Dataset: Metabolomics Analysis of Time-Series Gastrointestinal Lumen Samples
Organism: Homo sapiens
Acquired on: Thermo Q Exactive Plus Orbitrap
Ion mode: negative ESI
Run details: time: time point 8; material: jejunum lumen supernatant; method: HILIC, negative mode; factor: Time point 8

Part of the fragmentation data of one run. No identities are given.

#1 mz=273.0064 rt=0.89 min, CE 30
mz,intensity
193.0490,100
273.0062,30

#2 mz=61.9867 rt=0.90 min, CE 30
mz,intensity
61.9867,100

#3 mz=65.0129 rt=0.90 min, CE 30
mz,intensity
52.5034,1
54.3011,1
65.0129,100

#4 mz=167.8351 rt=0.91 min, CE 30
mz,intensity
132.8661,100
156.4742,1
167.8349,21

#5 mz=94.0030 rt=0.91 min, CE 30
mz,intensity
64.0048,54
70.6107,15
75.7039,15
94.0030,100

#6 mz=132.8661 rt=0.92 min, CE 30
mz,intensity
53.8548,2
76.6025,2
78.8616,1
115.0019,3
125.7275,2
132.8661,100

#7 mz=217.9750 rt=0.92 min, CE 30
mz,intensity
50.2507,2
50.7740,2
53.3784,2
138.0179,100
217.9752,9

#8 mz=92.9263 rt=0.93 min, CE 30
mz,intensity
92.9262,100
93.0077,15

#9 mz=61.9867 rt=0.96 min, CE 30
mz,intensity
61.9867,100

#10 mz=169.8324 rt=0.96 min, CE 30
mz,intensity
132.8660,36
134.8636,100
145.8553,1
169.8324,25

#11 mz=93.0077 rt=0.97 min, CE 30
mz,intensity
64.0051,2
65.0129,42
65.9970,12
66.0003,2
93.0077,100

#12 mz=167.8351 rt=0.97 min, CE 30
mz,intensity
53.1472,1
71.3382,1
76.2980,1
104.7961,1
132.8661,100
167.8352,19

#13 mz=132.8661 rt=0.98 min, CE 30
mz,intensity
54.7592,2
55.7875,2
73.4851,2
75.3150,2
115.6957,2
120.6553,2
132.8661,100

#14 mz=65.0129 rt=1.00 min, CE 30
mz,intensity
64.0050,3
65.0129,100

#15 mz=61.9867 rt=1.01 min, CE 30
mz,intensity
61.9867,100

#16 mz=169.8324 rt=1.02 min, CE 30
mz,intensity
132.8662,30
134.8637,100
169.8325,27

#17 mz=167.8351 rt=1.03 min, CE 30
mz,intensity
132.8661,100
167.8352,17

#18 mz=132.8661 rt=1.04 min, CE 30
mz,intensity
62.1068,1
62.1867,1
71.0119,2
132.8661,100

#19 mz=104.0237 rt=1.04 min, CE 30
mz,intensity
73.3565,85
73.8951,100

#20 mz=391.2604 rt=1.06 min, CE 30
mz,intensity
63.9404,100
109.1386,74
204.8624,72
217.7502,88
351.8997,82
386.7797,75

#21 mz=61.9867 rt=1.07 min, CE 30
mz,intensity
61.9867,100

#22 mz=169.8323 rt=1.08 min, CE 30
mz,intensity
132.8661,32
134.8636,100
169.8325,26

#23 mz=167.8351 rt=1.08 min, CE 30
mz,intensity
132.8661,100
153.0048,1
153.0178,2
167.8351,21

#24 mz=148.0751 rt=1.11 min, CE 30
mz,intensity
101.0440,2
120.0801,17
145.9078,2
148.0751,100

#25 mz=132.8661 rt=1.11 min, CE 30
mz,intensity
54.7915,2
76.2305,2
78.2880,2
86.3817,2
91.7841,2
96.2515,2
115.0022,3
132.8661,100

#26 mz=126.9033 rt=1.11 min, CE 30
mz,intensity
126.9033,100
126.9261,1

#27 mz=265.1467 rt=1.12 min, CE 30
mz,intensity
96.9584,42
265.1466,100

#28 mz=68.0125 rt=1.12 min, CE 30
mz,intensity
50.0020,78
65.9969,2
68.0125,100

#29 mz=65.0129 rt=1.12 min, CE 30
mz,intensity
57.2265,1
65.0129,100

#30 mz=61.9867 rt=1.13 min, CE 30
mz,intensity
61.9867,100

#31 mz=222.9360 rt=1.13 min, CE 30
mz,intensity
88.9901,1
126.9033,100
164.8345,2
179.0335,1

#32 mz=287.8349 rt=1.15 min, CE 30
mz,intensity
57.9741,9
165.9151,4
199.9722,1
199.9899,1
229.8329,1
229.8596,100

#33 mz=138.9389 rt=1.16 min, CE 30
mz,intensity
57.9741,100
62.5475,11
63.7019,13
83.1522,11

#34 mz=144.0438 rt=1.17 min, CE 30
mz,intensity
76.9995,4
124.9444,5
128.9575,4
144.0437,100

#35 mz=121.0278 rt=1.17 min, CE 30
mz,intensity
108.0201,1
121.0277,100

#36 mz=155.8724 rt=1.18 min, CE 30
mz,intensity
57.9741,74
92.0488,2
155.8734,100

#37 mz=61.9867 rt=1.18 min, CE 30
mz,intensity
61.9867,100

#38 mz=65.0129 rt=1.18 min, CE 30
mz,intensity
64.0049,1
65.0129,100

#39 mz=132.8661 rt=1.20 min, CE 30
mz,intensity
52.9753,2
108.8622,2
115.0025,2
119.9990,2
132.8661,100

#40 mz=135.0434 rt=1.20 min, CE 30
mz,intensity
54.8967,1
56.8981,1
99.9233,1
107.0485,1
135.0434,100

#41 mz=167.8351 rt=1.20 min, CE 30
mz,intensity
78.9171,6
132.8661,100
167.8353,20

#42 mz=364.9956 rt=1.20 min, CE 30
mz,intensity
284.9638,1
285.0391,100
364.9953,9

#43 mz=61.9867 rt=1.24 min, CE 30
mz,intensity
61.9867,100

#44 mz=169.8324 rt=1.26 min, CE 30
mz,intensity
85.0387,4
113.0338,1
132.8661,33
134.8636,100
169.8324,26

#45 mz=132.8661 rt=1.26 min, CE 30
mz,intensity
50.5756,1
55.5788,2
115.0015,3
132.8661,100

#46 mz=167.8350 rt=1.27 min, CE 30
mz,intensity
124.0472,1
132.8661,100
167.8348,21

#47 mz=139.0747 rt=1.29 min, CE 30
mz,intensity
77.9752,2
102.9417,3
124.0510,11
139.0746,100

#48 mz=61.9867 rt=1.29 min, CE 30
mz,intensity
61.9867,100

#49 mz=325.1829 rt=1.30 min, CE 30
mz,intensity
183.0105,6
325.1827,100

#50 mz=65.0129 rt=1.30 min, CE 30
mz,intensity
64.0051,2
65.0129,100

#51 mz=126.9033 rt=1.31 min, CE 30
mz,intensity
126.8748,1
126.9032,100
126.9256,1

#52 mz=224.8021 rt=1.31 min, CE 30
mz,intensity
83.0587,12
97.9299,79
141.8254,14
151.0390,15
163.0377,17
165.0190,15
181.0494,31
224.8036,100

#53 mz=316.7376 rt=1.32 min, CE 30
mz,intensity
79.1824,1
126.9034,5
316.7375,100

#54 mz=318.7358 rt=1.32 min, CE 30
mz,intensity
126.9031,8
199.5244,2
318.7357,100

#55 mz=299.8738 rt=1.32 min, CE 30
mz,intensity
126.9033,100
126.9258,1
199.0831,1
254.8164,6
299.8746,1

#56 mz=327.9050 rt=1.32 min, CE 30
mz,intensity
126.9032,100
188.0703,1
254.8152,1

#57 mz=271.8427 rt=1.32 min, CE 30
mz,intensity
126.9033,100
254.8159,9
271.8428,9

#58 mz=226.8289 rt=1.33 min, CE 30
mz,intensity
99.9241,36
226.8288,100

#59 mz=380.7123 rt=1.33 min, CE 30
mz,intensity
126.9033,100
301.0348,9
301.0712,2
380.7123,21

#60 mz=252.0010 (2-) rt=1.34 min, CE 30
mz,intensity
79.9557,100
80.9637,7
123.0068,12
124.0148,22
137.0230,11
202.9649,7
212.0221,68
212.5246,8
216.9799,40
252.0006,58

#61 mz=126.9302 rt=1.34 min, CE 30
mz,intensity
126.8804,1
126.9033,100
126.9327,1

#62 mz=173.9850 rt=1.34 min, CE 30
mz,intensity
94.0281,100
173.9850,58

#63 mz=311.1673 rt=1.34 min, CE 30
mz,intensity
183.0105,6
311.1671,100

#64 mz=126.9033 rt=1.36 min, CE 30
mz,intensity
126.9033,100
126.9253,1
127.0383,8

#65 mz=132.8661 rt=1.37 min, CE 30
mz,intensity
61.6424,2
89.7171,2
119.1890,2
130.3755,2
132.8661,100

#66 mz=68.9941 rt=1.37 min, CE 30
mz,intensity
68.9941,100

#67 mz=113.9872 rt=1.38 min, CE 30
mz,intensity
54.7409,7
58.8626,7
63.3778,8
68.9940,98
69.9974,100
84.7654,8

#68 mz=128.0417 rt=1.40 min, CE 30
mz,intensity
66.0413,14
66.8647,10
70.2012,10
72.1998,9
73.8578,8
79.6198,9
84.0516,12
87.3696,8
128.0419,100

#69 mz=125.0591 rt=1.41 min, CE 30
mz,intensity
110.0355,3
125.0591,100

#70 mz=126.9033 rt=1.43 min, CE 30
mz,intensity
53.9240,1
65.0379,9
83.0486,13
99.0433,2
112.8620,1
126.9032,100

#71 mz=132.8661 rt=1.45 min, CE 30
mz,intensity
57.7080,1
71.0119,2
99.1978,2
132.8662,100

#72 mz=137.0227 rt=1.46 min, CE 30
mz,intensity
93.0327,71
137.0226,100

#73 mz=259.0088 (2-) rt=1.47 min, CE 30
mz,intensity
79.9557,100
123.0070,21
137.0226,15
211.5184,13
216.9798,28
219.0302,62
219.5325,7
259.0089,63
358.1047,7
438.0623,9

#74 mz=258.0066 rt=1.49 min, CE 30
mz,intensity
135.0439,2
178.0493,100
258.0065,21

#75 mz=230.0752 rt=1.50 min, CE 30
mz,intensity
79.9557,5
107.0358,1
150.0258,1
150.0543,100

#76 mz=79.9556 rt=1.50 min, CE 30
mz,intensity
58.2198,6
69.2014,7
79.9556,100

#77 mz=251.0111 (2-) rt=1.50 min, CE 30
mz,intensity
79.9557,100
80.9636,4
203.5209,21
204.0227,3
211.0326,76
211.5343,11
251.0112,69
342.1090,11
421.0574,6
422.0656,15

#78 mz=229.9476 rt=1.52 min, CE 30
mz,intensity
79.9557,4
107.0359,1
150.0543,100

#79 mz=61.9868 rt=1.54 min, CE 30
mz,intensity
61.9867,100

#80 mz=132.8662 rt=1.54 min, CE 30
mz,intensity
73.5128,1
78.5803,1
115.0021,1
132.8661,100

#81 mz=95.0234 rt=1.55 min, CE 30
mz,intensity
67.0285,57
72.7120,2
76.9685,3
85.8512,2
95.0234,100

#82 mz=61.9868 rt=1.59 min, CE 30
mz,intensity
61.9867,100

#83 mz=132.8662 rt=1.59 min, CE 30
mz,intensity
63.5268,2
71.0931,2
73.8208,2
97.3735,2
99.7092,2
115.0018,2
132.8661,100

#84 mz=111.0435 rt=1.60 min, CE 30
mz,intensity
64.1184,1
79.2392,1
83.0481,2
85.4924,1
111.0435,100

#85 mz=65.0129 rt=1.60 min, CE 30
mz,intensity
64.0051,2
64.5183,1
64.9443,1
65.0129,100

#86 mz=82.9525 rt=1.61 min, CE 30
mz,intensity
66.9576,8
82.9525,100

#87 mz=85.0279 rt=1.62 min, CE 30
mz,intensity
62.0051,16
68.9546,37
72.8801,20
85.0279,100

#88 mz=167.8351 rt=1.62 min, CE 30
mz,intensity
79.9268,1
132.8661,100
167.8348,19

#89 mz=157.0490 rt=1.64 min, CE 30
mz,intensity
113.0590,100
157.0493,27

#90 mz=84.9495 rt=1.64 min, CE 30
mz,intensity
68.9546,5
69.0071,1
84.9495,100

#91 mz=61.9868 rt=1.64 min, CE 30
mz,intensity
61.9867,100

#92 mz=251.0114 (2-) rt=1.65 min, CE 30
mz,intensity
79.9557,100
203.5199,22
204.0237,4
207.0647,4
211.0327,72
211.5350,4
251.0111,73
342.1103,12
421.0587,6
422.0655,14

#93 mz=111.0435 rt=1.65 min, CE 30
mz,intensity
55.0173,2
83.0485,2
93.0325,1
111.0435,100

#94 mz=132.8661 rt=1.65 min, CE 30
mz,intensity
54.0005,3
115.0020,3
132.8661,100

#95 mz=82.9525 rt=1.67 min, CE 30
mz,intensity
66.9575,8
82.9525,100

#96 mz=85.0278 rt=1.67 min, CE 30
mz,intensity
53.3666,3
61.4660,2
62.6116,3
68.9548,4
74.4595,3
85.0278,100

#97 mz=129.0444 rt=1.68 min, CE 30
mz,intensity
78.7071,1
85.0278,100

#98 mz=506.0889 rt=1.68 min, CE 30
mz,intensity
68.9784,4
150.0540,17
204.9330,4
230.0115,100

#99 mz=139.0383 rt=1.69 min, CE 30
mz,intensity
88.0212,6
111.0070,13
111.0435,7
124.0144,7
139.0383,100

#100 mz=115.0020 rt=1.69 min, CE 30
mz,intensity
68.1083,5
68.4430,4
71.0122,100
83.3020,4

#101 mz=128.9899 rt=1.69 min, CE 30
mz,intensity
52.6462,1
54.1087,1
85.0278,100
85.3374,1

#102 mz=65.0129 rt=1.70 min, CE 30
mz,intensity
52.3351,1
52.6733,1
65.0129,100

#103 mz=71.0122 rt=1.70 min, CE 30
mz,intensity
55.6379,5
59.3899,4
71.0123,100

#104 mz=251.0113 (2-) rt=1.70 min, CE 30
mz,intensity
79.9557,100
80.9636,4
163.5425,4
203.5208,20
211.0326,76
211.5343,13
251.0111,64
342.1090,11
421.0579,6
422.0649,13

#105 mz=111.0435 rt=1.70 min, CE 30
mz,intensity
75.3512,3
85.3642,2
94.3486,3
111.0434,100

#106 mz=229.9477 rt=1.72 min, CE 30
mz,intensity
79.9557,4
107.0359,1
150.0544,100
150.0839,1

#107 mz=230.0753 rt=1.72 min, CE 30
mz,intensity
79.9557,4
107.0358,1
150.0543,100

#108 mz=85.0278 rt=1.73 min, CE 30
mz,intensity
53.5518,3
85.0278,100

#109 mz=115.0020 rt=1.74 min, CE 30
mz,intensity
71.0122,100
115.0021,9

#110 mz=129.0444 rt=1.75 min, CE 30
mz,intensity
51.7368,1
54.1313,1
62.5584,1
84.5793,1
85.0278,100

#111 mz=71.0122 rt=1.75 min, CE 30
mz,intensity
66.1310,1
71.0122,100

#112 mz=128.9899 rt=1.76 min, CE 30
mz,intensity
84.2048,1
85.0278,100

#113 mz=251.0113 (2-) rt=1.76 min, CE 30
mz,intensity
79.9557,100
200.3045,19
203.5215,21
207.1013,5
211.0326,72
251.0117,47
253.6493,5
263.4329,5
342.1111,5
422.0651,9

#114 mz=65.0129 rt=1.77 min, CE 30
mz,intensity
57.1944,1
65.0129,100

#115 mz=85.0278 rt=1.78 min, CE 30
mz,intensity
56.8028,3
59.2457,3
65.1253,3
65.2968,3
85.0279,100

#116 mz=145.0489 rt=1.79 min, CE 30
mz,intensity
55.3847,68
55.7355,48
78.9332,49
80.3520,53
82.0484,53
104.7071,65
115.9194,100

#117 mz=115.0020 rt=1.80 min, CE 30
mz,intensity
71.0122,100
98.9889,1
115.0019,7

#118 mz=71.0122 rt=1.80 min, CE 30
mz,intensity
68.0140,1
71.0122,100
